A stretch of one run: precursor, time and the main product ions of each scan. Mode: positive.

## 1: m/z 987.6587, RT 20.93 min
{m/z 705.4025 intensiteit 1 | m/z 985.6660 intensiteit 3 | m/z 987.6568 intensiteit 100}

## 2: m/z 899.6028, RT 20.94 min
{m/z 694.9543 intensiteit 1 | m/z 897.5887 intensiteit 1 | m/z 899.6037 intensiteit 100}

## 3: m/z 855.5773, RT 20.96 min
{m/z 90.9760 intensiteit 1 | m/z 226.9507 intensiteit 1 | m/z 853.5662 intensiteit 1 | m/z 855.5786 intensiteit 100}

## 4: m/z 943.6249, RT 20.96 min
{m/z 808.5811 intensiteit 2 | m/z 941.6295 intensiteit 2 | m/z 943.6301 intensiteit 100}

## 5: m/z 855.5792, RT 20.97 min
{m/z 90.9768 intensiteit 1 | m/z 226.9520 intensiteit 2 | m/z 853.5624 intensiteit 1 | m/z 855.5785 intensiteit 100}

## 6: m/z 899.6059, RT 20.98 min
{m/z 226.9511 intensiteit 1 | m/z 897.5961 intensiteit 2 | m/z 899.6044 intensiteit 100}

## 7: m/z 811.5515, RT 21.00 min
{m/z 86.0963 intensiteit 3 | m/z 124.9995 intensiteit 1 | m/z 184.0734 intensiteit 9 | m/z 750.5151 intensiteit 1 | m/z 809.5472 intensiteit 1 | m/z 809.5854 intensiteit 3 | m/z 811.5523 intensiteit 100}

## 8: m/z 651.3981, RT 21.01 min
{m/z 311.2931 intensiteit 7 | m/z 615.4216 intensiteit 33 | m/z 616.4238 intensiteit 10 | m/z 617.4272 intensiteit 2 | m/z 649.4195 intensiteit 32 | m/z 651.3986 intensiteit 100}

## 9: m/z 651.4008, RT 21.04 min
{m/z 177.1121 intensiteit 3 | m/z 226.9514 intensiteit 4 | m/z 311.2946 intensiteit 31 | m/z 312.2991 intensiteit 2 | m/z 615.4224 intensiteit 32 | m/z 616.4260 intensiteit 12 | m/z 617.4322 intensiteit 2 | m/z 648.9113 intensiteit 3 | m/z 649.4199 intensiteit 36 | m/z 651.3990 intensiteit 100}

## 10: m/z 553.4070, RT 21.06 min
{m/z 551.3569 intensiteit 2 | m/z 553.4064 intensiteit 100}

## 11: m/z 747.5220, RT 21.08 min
{m/z 745.5051 intensiteit 1 | m/z 747.5220 intensiteit 100}

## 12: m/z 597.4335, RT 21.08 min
{m/z 90.9765 intensiteit 2 | m/z 595.3802 intensiteit 3 | m/z 595.8805 intensiteit 2 | m/z 597.4339 intensiteit 100}

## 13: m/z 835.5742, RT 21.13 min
{m/z 90.9768 intensiteit 1 | m/z 226.9519 intensiteit 1 | m/z 551.3026 intensiteit 1 | m/z 833.5564 intensiteit 2 | m/z 835.5742 intensiteit 100}

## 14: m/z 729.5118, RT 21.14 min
{m/z 729.5106 intensiteit 100 | m/z 729.9775 intensiteit 1}

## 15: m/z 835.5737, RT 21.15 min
{m/z 551.3029 intensiteit 1 | m/z 833.5547 intensiteit 1 | m/z 835.5748 intensiteit 100}

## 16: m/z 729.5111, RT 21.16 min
{m/z 729.5109 intensiteit 100}

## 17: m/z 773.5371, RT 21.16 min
{m/z 90.9769 intensiteit 1 | m/z 226.9512 intensiteit 1 | m/z 463.2527 intensiteit 1 | m/z 773.5371 intensiteit 100}

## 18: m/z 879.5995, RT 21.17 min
{m/z 595.3287 intensiteit 1 | m/z 877.5825 intensiteit 2 | m/z 879.5994 intensiteit 100}

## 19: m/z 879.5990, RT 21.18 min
{m/z 595.3290 intensiteit 1 | m/z 877.5836 intensiteit 2 | m/z 879.6008 intensiteit 100}

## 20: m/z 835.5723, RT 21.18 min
{m/z 551.3026 intensiteit 1 | m/z 833.5410 intensiteit 4 | m/z 835.5740 intensiteit 100}

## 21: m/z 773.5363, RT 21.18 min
{m/z 90.9764 intensiteit 1 | m/z 226.9515 intensiteit 1 | m/z 463.2503 intensiteit 1 | m/z 773.5366 intensiteit 100}

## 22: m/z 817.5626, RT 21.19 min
{m/z 507.2768 intensiteit 1 | m/z 817.5627 intensiteit 100}

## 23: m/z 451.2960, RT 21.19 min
{m/z 311.2953 intensiteit 1 | m/z 451.2944 intensiteit 100}

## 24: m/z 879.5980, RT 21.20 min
{m/z 595.3297 intensiteit 1 | m/z 877.5689 intensiteit 3 | m/z 879.5996 intensiteit 100}

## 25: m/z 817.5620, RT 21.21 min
{m/z 507.2758 intensiteit 1 | m/z 579.2959 intensiteit 1 | m/z 817.5623 intensiteit 100}

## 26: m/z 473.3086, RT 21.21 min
{m/z 311.2928 intensiteit 1 | m/z 473.3075 intensiteit 100}

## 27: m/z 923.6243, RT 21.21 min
{m/z 639.3546 intensiteit 1 | m/z 921.6009 intensiteit 2 | m/z 923.6252 intensiteit 100}

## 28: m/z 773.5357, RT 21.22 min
{m/z 90.9767 intensiteit 2 | m/z 226.9512 intensiteit 3 | m/z 362.9258 intensiteit 1 | m/z 463.2506 intensiteit 1 | m/z 773.5370 intensiteit 100}

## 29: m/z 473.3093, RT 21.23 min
{m/z 311.2948 intensiteit 1 | m/z 473.3077 intensiteit 100}

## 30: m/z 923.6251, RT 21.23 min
{m/z 639.3553 intensiteit 2 | m/z 921.5939 intensiteit 3 | m/z 923.6257 intensiteit 100}

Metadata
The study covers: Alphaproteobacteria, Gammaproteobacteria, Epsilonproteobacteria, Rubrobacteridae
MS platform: maXis
Sample: material: bacterial cells; extract: acetone extract of biomass; method: C18 reversed phase, positive ESI, maXis QToF
Title: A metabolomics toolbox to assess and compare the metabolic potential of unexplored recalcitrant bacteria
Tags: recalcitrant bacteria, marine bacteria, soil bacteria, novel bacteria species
